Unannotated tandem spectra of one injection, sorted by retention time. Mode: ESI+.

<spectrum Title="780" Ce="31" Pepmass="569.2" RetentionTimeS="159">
<mz>223.1 511.1 556.7 516.8 224.2 447.4 536.0 546.5 557.4 548.5 405.4 410.6 558.5 517.5 448.5 530.1 206.2 501.6</mz>
<intensity>100 17 15 12 11 7 6 6 4 3 3 3 3 3 2 2 2 2</intensity>
</spectrum>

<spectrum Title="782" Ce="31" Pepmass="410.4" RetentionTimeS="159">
<mz>398.4 382.4 392.4 356.3 399.2</mz>
<intensity>100 14 5 3 2</intensity>
</spectrum>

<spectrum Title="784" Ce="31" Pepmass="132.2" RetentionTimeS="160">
<mz>86.1</mz>
<intensity>100</intensity>
</spectrum>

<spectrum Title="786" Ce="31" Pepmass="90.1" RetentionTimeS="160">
<mz>72.1 62.0 61.3 73.2 60.4 90.2 57.8</mz>
<intensity>100 73 28 8 3 3 2</intensity>
</spectrum>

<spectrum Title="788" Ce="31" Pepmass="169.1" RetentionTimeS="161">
<mz>151.2 150.2 152.1</mz>
<intensity>100 32 3</intensity>
</spectrum>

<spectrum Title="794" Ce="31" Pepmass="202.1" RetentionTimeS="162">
<mz>156.1 155.1 185.0 157.2 154.1 183.9</mz>
<intensity>100 26 10 6 5 4</intensity>
</spectrum>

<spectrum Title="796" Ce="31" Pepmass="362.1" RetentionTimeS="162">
<mz>344.1</mz>
<intensity>100</intensity>
</spectrum>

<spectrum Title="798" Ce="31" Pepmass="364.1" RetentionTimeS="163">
<mz>346.1 345.1</mz>
<intensity>100 50</intensity>
</spectrum>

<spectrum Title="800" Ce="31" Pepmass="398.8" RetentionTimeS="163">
<mz>381.2 380.3 390.6 343.4 245.9 352.1 200.2 314.3 354.2 341.3 382.6 353.2 342.4 324.2 366.1 313.2 308.2 284.3</mz>
<intensity>100 99 88 85 63 57 56 47 39 37 35 32 27 26 26 25 24 24</intensity>
</spectrum>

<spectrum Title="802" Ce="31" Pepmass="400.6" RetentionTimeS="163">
<mz>200.1 202.1 201.0 383.2 341.3 382.2 355.3 384.2 371.2 381.4 316.3 342.3 372.3 299.2 343.3 154.1 315.2 156.2</mz>
<intensity>100 63 31 27 25 21 20 17 16 15 13 12 12 12 12 10 10 10</intensity>
</spectrum>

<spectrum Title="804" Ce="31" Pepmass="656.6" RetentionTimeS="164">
<mz>644.8 595.5 647.5 643.2 623.5 630.3 591.2 636.9 563.1 245.0 638.9 546.2 569.1 586.8 628.1 570.0 518.2 528.1</mz>
<intensity>100 21 12 9 6 6 6 5 5 4 3 3 3 3 2 2 2 2</intensity>
</spectrum>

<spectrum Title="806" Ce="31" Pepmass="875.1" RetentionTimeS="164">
<mz>823.1 862.9 664.2 836.4 793.5 817.4 830.4 853.9 857.2 863.7 831.2 824.2 674.4 691.4 665.2 720.6 829.1 826.0</mz>
<intensity>100 77 46 45 44 34 27 25 23 22 18 18 17 16 13 13 12 12</intensity>
</spectrum>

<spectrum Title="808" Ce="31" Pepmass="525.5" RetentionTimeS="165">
<mz>483.9 511.6 514.9 245.1 476.7 217.1 427.3 516.1 416.2 319.1 512.4 502.5 181.1 500.1 156.1 501.2 506.6 341.1</mz>
<intensity>100 87 55 29 20 11 10 8 8 7 7 6 4 4 4 4 3 3</intensity>
</spectrum>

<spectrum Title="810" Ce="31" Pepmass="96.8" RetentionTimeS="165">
<mz>69.2 55.2 97.2 79.1 68.1 57.0 67.1</mz>
<intensity>100 41 23 21 7 4 4</intensity>
</spectrum>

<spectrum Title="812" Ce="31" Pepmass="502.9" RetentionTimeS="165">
<mz>451.8 447.5 177.1 205.0 333.0 483.8 488.3 494.0 449.3 489.9 442.9 452.9 350.3 178.1 206.2 334.3 446.6 453.8</mz>
<intensity>100 95 31 30 18 8 8 7 5 4 3 3 3 3 2 2 2 2</intensity>
</spectrum>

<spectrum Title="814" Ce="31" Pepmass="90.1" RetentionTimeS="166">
<mz>72.0 62.0 61.3 90.1 73.2 54.7</mz>
<intensity>100 70 18 5 3 2</intensity>
</spectrum>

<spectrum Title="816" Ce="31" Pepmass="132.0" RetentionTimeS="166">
<mz>86.1</mz>
<intensity>100</intensity>
</spectrum>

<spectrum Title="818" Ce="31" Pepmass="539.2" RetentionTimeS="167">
<mz>377.2</mz>
<intensity>100</intensity>
</spectrum>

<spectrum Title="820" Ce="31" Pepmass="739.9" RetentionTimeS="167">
<mz>644.6 674.2 669.8 645.3 235.2 699.0 569.4 687.3 263.1 675.2 682.1 664.1 681.4 578.2 449.3 730.5 688.0 665.2</mz>
<intensity>100 94 56 39 31 30 29 29 29 26 25 22 21 14 13 11 11 8</intensity>
</spectrum>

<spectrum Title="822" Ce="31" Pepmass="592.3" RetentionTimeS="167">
<mz>483.9 511.5 235.2 263.1 567.0 448.7 426.1 552.6 569.3 434.9 515.9 512.6 334.1 449.8 578.3 503.9 579.2 431.1</mz>
<intensity>100 33 28 27 23 20 14 13 11 11 11 10 6 6 6 6 6 6</intensity>
</spectrum>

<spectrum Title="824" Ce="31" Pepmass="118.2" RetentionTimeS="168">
<mz>72.1</mz>
<intensity>100</intensity>
</spectrum>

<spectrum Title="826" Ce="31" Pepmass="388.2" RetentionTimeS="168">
<mz>371.2</mz>
<intensity>100</intensity>
</spectrum>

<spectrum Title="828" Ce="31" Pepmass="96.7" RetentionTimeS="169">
<mz>69.1 55.1 79.3 67.6</mz>
<intensity>100 21 18 3</intensity>
</spectrum>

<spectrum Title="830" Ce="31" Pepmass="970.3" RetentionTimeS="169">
<mz>943.8 929.6 940.2 957.7 944.6 925.9 926.8 959.0 947.8 947.1 936.5 897.0 930.8 938.5 917.4 941.1 916.7 920.9</mz>
<intensity>100 67 50 41 29 28 26 25 24 23 20 20 19 18 17 16 15 15</intensity>
</spectrum>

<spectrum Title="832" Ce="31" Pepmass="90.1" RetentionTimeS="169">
<mz>72.1 62.1 61.4 73.1 90.0 60.2 59.2</mz>
<intensity>100 44 22 7 2 2 1</intensity>
</spectrum>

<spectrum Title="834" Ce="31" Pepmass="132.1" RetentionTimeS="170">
<mz>86.2</mz>
<intensity>100</intensity>
</spectrum>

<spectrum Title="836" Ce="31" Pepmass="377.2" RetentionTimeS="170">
<mz>243.1 359.1 244.2 360.2</mz>
<intensity>100 13 13 3</intensity>
</spectrum>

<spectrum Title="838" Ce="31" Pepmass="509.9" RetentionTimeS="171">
<mz>454.4 458.9 205.1 177.1 501.2 333.1 449.5 493.1 455.2 495.9 496.9 206.1 350.1 493.9 456.2 274.9 431.8 495.3</mz>
<intensity>100 75 29 24 19 16 10 7 6 4 3 3 3 2 2 2 2 2</intensity>
</spectrum>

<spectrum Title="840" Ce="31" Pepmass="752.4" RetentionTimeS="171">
<mz>738.9 678.7 724.0 735.4 707.4 741.0 739.6 733.5 727.8 740.3 704.1 715.9 681.4 595.5 605.2 725.6 562.8 698.4</mz>
<intensity>100 45 40 40 36 35 31 29 27 24 23 21 21 19 18 18 17 17</intensity>
</spectrum>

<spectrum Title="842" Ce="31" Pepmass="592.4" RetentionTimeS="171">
<mz>559.4 579.3 583.5 531.5 245.0 217.2 484.0 526.9 563.3 527.8 564.4 553.1 546.1 577.0 545.2 416.1 566.1 500.3</mz>
<intensity>100 36 30 24 18 9 7 7 7 5 4 4 4 4 3 3 3 3</intensity>
</spectrum>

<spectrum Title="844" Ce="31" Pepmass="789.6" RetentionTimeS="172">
<mz>777.7 707.9 743.8 745.1 778.5 691.1 563.1 725.2 674.3 702.2 771.9 708.6 750.9 592.7 536.0 737.9 754.7 546.2</mz>
<intensity>100 56 45 43 34 29 24 23 22 21 20 18 17 16 15 15 14 13</intensity>
</spectrum>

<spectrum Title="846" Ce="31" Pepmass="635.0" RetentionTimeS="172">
<mz>596.3 559.6 559.0 483.9 592.4 602.0 569.0 625.9 587.9 623.4 605.7 595.6 610.2 552.4 553.3 588.7 512.0 621.4</mz>
<intensity>100 85 69 61 55 43 38 33 28 27 25 24 21 21 20 17 16 13</intensity>
</spectrum>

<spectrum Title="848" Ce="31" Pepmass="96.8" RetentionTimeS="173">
<mz>69.2 79.0 55.1 67.0 68.2</mz>
<intensity>100 82 67 40 18</intensity>
</spectrum>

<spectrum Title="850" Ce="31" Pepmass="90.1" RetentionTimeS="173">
<mz>72.1 62.0 61.1 73.1 60.3 90.1 57.3 58.2</mz>
<intensity>100 68 12 6 4 3 2 2</intensity>
</spectrum>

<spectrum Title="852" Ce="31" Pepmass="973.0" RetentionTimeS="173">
<mz>946.6 932.5 943.0 939.7 947.3 950.0 929.1 957.0 943.8 919.6 923.7 960.8 962.1 924.9 944.5 960.1 936.2 929.9</mz>
<intensity>100 83 62 56 45 42 39 38 31 24 24 23 22 21 20 20 19 19</intensity>
</spectrum>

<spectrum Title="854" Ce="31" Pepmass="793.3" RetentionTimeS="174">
<mz>644.8 739.7 755.4 756.1 377.1 735.4 645.4 687.6 740.3 768.3 547.2 681.9 476.2 781.9 681.3 774.1 431.3 779.9</mz>
<intensity>100 84 70 44 43 34 32 24 24 23 19 18 18 17 16 16 16 16</intensity>
</spectrum>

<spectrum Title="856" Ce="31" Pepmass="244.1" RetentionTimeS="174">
<mz>198.0 226.9 199.0</mz>
<intensity>100 7 3</intensity>
</spectrum>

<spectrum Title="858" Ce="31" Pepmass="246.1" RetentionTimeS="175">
<mz>200.0 228.9 199.0 201.1 198.0 228.0 230.0</mz>
<intensity>100 10 8 7 2 1 1</intensity>
</spectrum>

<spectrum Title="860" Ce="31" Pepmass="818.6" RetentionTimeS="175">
<mz>768.3 793.5 644.7 755.2 756.0 559.2 764.0 681.5 577.2 769.3 478.2 645.4 736.1 630.2 560.2 377.4 736.7 569.4</mz>
<intensity>100 72 58 27 25 22 19 18 15 14 13 12 11 10 10 10 8 8</intensity>
</spectrum>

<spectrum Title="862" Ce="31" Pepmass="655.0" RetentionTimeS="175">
<mz>645.1 644.5 577.2 483.8 614.9 627.7 630.3 559.2 478.2 595.5 623.1 511.6 639.0 611.4 552.7 377.3 605.9 560.4</mz>
<intensity>100 70 13 12 11 10 10 10 10 9 9 9 6 5 5 5 5 5</intensity>
</spectrum>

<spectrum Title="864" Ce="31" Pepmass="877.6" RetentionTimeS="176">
<mz>726.5 791.8 693.4 830.9 824.8 517.9 665.7 832.8 518.6 699.3 863.2 833.7 841.5 717.0 801.7 852.7 840.6 818.6</mz>
<intensity>100 72 55 48 39 37 36 35 34 29 22 20 20 19 19 18 16 16</intensity>
</spectrum>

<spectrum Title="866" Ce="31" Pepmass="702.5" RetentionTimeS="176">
<mz>665.3 666.2 664.5 693.3 682.4 684.2 678.6 517.9 649.4 683.4 600.1 687.4 644.1 650.2 684.9 518.6 414.1 605.7</mz>
<intensity>100 53 21 16 16 10 9 8 7 6 6 6 5 5 5 5 5 4</intensity>
</spectrum>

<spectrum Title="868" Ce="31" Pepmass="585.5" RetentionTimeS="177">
<mz>518.1 538.1 545.1 345.9 466.6 520.5 540.6 537.2 444.2 519.1 433.6 516.0 536.1 444.9 533.7 553.1 575.9 499.8</mz>
<intensity>100 38 29 27 26 20 18 17 14 14 11 10 9 8 8 7 6 6</intensity>
</spectrum>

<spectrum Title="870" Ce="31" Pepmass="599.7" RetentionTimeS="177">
<mz>568.8 590.5 586.2 245.1 538.4 562.7 416.2 217.1 533.9 563.4 570.4 546.3 566.1 580.0 493.0 529.4 566.7 528.2</mz>
<intensity>100 56 32 22 19 12 8 7 7 6 5 5 5 4 4 4 4 3</intensity>
</spectrum>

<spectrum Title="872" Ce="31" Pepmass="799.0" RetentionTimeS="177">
<mz>787.4 717.2 760.6 786.6 717.8 753.0 754.5 711.5 674.3 691.3 738.9 563.2 739.7 748.5 673.3 549.9 783.6 545.1</mz>
<intensity>100 53 42 41 40 31 30 28 24 22 19 19 19 18 17 16 15 15</intensity>
</spectrum>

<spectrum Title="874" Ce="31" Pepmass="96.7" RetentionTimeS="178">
<mz>69.2 79.2 55.1 68.5 97.1 67.1 58.2 56.0</mz>
<intensity>100 82 30 29 27 12 5 3</intensity>
</spectrum>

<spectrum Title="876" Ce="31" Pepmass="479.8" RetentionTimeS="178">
<mz>426.8 346.3 337.7 454.5 469.1 458.7 268.3 416.3 347.3 245.1 332.2 259.5 328.6 323.9 422.2 449.2 282.1 350.3</mz>
<intensity>100 58 21 13 10 9 9 8 7 5 5 5 4 4 4 3 3 3</intensity>
</spectrum>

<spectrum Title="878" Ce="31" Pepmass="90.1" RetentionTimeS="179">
<mz>72.1 61.9 60.6 57.3 73.2 90.2</mz>
<intensity>100 93 11 6 4 1</intensity>
</spectrum>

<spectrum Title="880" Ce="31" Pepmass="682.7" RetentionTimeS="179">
<mz>568.8 235.2 617.1 605.7 263.1 660.4 612.8 611.5 562.8 648.5 578.2 673.7 642.1 550.0 334.0 493.2 449.3 669.4</mz>
<intensity>100 51 48 42 36 26 22 15 13 12 12 11 10 10 10 9 9 8</intensity>
</spectrum>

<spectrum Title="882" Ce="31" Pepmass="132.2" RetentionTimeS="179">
<mz>86.1</mz>
<intensity>100</intensity>
</spectrum>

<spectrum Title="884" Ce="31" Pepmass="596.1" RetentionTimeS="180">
<mz>564.1 587.0 534.9 582.7 245.1 563.1 217.2 557.8 488.6 530.4 568.4 416.2 546.3 562.2 576.1 583.6 578.4 585.1</mz>
<intensity>100 41 32 31 15 12 9 8 8 7 6 5 5 5 5 4 3 3</intensity>
</spectrum>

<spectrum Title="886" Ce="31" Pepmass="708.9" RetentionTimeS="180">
<mz>675.9 495.4 665.0 237.1 696.8 336.3 659.1 578.4 594.5 496.4 220.2 665.8 671.1 679.3 697.5 337.3 465.3 269.3</mz>
<intensity>100 87 68 65 45 45 31 28 25 24 18 18 17 17 15 15 13 11</intensity>
</spectrum>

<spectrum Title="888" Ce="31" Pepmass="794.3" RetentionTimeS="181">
<mz>782.5 712.7 713.4 674.3 756.0 749.9 691.2 748.3 776.8 563.1 675.2 732.2 706.8 767.6 749.1 755.2 546.2 599.6</mz>
<intensity>100 37 23 22 22 20 20 20 16 15 15 13 13 12 11 11 11 10</intensity>
</spectrum>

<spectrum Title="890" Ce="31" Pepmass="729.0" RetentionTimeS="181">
<mz>559.3 708.0 675.7 670.0 377.2 476.2 596.1 708.9 651.0 448.2 459.2 702.3 715.5 530.1 704.4 430.7 716.6 601.8</mz>
<intensity>100 85 84 78 58 48 44 32 24 23 22 21 21 21 18 18 18 16</intensity>
</spectrum>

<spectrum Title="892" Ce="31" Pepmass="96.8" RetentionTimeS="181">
<mz>69.2 55.1 79.2 68.2 67.3 66.2</mz>
<intensity>100 98 79 27 19 3</intensity>
</spectrum>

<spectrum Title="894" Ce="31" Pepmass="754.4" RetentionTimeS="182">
<mz>559.3 704.5 708.0 670.0 708.9 703.8 577.3 699.9 560.3 739.4 478.2 745.1 630.3 377.3 542.1 596.1 740.8 460.2</mz>
<intensity>100 96 50 40 32 30 29 28 24 24 23 17 16 14 14 11 11 11</intensity>
</spectrum>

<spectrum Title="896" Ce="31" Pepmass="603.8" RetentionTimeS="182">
<mz>559.3 588.2 560.1 590.1 577.2 531.4 595.9 590.7 592.8 532.4 478.1 591.5 589.5 488.6 419.8 592.1 583.3 578.3</mz>
<intensity>100 33 22 19 18 16 15 14 13 12 10 9 9 9 8 7 7 7</intensity>
</spectrum>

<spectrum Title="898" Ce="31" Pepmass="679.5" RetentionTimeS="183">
<mz>613.6 563.8 235.2 263.0 600.9 564.6 655.5 609.3 668.7 638.4 558.0 668.0 606.4 488.5 578.2 449.1 236.2 645.0</mz>
<intensity>100 91 81 80 76 55 46 44 40 31 29 19 19 17 17 16 15 14</intensity>
</spectrum>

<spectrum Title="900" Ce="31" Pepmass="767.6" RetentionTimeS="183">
<mz>755.5 644.8 756.3 736.1 521.0 681.6 757.0 674.2 570.4 752.0 699.0 606.2 687.5 728.6 512.0 670.0 664.0 727.7</mz>
<intensity>100 62 61 39 29 29 28 25 24 24 24 22 20 17 16 16 14 14</intensity>
</spectrum>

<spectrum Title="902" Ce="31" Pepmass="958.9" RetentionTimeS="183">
<mz>920.1 888.7 942.7 898.4 830.6 945.8 681.6 763.5 944.7 877.7 941.7 887.3 920.9 852.9 644.5 663.8 943.6 915.5</mz>
<intensity>100 53 36 35 32 29 27 27 26 25 25 25 25 24 23 23 22 22</intensity>
</spectrum>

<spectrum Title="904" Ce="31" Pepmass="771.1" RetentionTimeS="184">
<mz>726.4 693.5 717.1 724.3 608.4 727.4 746.0 720.3 684.1 699.1 649.6 721.0 452.4 600.1 718.1 609.5 664.4 759.2</mz>
<intensity>100 52 37 15 13 13 9 7 7 6 6 6 5 5 4 4 4 4</intensity>
</spectrum>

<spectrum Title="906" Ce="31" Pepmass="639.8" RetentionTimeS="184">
<mz>570.3 595.5 566.9 521.0 570.9 561.6 559.5 484.0 606.1 614.8 511.6 539.6 552.6 623.5 592.4 548.0 628.1 615.5</mz>
<intensity>100 95 79 79 76 74 71 66 64 57 54 46 37 37 34 34 32 30</intensity>
</spectrum>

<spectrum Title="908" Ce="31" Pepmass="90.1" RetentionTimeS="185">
<mz>61.9 72.1 73.1 60.6 90.2 57.2 59.2</mz>
<intensity>100 81 9 5 4 2 1</intensity>
</spectrum>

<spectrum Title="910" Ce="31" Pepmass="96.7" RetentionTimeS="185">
<mz>69.1 79.1 55.2 68.3 59.2 82.2 78.4 67.4</mz>
<intensity>100 92 33 18 11 10 9 9</intensity>
</spectrum>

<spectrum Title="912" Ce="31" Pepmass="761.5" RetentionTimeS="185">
<mz>711.1 568.7 711.8 717.4 559.2 605.7 706.8 679.3 748.6 478.2 680.0 577.3 560.2 660.5 460.1 611.2 718.2 377.2</mz>
<intensity>100 77 73 57 40 34 31 30 26 25 25 24 22 18 16 15 13 12</intensity>
</spectrum>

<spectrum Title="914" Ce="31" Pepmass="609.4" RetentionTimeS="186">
<mz>568.7 599.7 595.3 577.2 538.4 565.8 594.7 559.2 570.5 560.2 478.2 578.2 562.6 596.9 533.0 532.2 566.8 495.7</mz>
<intensity>100 44 22 21 20 17 12 12 12 10 9 9 7 7 7 7 7 6</intensity>
</spectrum>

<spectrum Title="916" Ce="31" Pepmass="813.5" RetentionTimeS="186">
<mz>726.5 693.4 791.2 717.1 778.4 766.3 649.6 779.4 537.7 767.2 792.1 694.3 720.5 699.6 599.8 788.7 692.8 725.8</mz>
<intensity>100 50 45 33 16 11 9 8 8 7 7 6 5 5 4 4 4 4</intensity>
</spectrum>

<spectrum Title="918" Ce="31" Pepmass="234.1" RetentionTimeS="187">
<mz>217.1</mz>
<intensity>100</intensity>
</spectrum>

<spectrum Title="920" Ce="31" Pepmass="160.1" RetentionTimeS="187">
<mz>114.2</mz>
<intensity>100</intensity>
</spectrum>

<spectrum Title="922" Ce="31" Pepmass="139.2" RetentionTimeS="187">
<mz>121.2 139.1 111.1 107.1 110.1 83.1 95.1 93.1 112.2 81.0 122.0 125.1 82.0 97.2 94.2 69.0 96.3</mz>
<intensity>100 58 44 14 12 11 6 6 5 3 3 3 2 2 2 2 1</intensity>
</spectrum>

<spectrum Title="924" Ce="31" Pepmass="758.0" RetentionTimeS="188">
<mz>707.6 564.0 712.8 708.3 744.3 559.2 674.7 478.2 577.2 703.7 630.3 743.3 560.3 377.3 606.9 600.7 702.9 601.7</mz>
<intensity>100 73 48 34 32 30 29 24 24 16 16 14 14 14 12 11 10 9</intensity>
</spectrum>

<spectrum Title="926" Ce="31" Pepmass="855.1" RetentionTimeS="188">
<mz>793.2 644.7 836.3 794.0 837.2 706.3 755.3 840.5 830.5 707.3 681.7 607.4 625.3 788.9 756.0 724.4 689.3 841.8</mz>
<intensity>100 79 55 38 38 34 32 32 30 29 24 20 19 18 17 17 17 16</intensity>
</spectrum>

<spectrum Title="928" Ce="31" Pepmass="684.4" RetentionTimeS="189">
<mz>644.6 645.2 669.6 674.3 483.8 670.3 656.4 511.5 606.1 607.2 567.0 625.2 651.9 595.4 629.8 552.7 646.0 569.5</mz>
<intensity>100 54 21 20 16 16 15 9 9 8 8 8 7 7 6 5 5 5</intensity>
</spectrum>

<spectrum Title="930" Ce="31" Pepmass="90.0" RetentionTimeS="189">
<mz>72.1 61.6 62.2 90.0 60.9 57.0 60.0 73.3</mz>
<intensity>100 48 29 3 3 1 1 1</intensity>
</spectrum>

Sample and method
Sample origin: Rattus norvegicus
Acquired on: Thermo Q Exactive Orbitrap
Method: positive mode, reversed phase C18-PFP
Material: brain tissue
Sample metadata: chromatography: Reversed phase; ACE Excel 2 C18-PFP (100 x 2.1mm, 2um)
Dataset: Cocaine administration and withdrawal
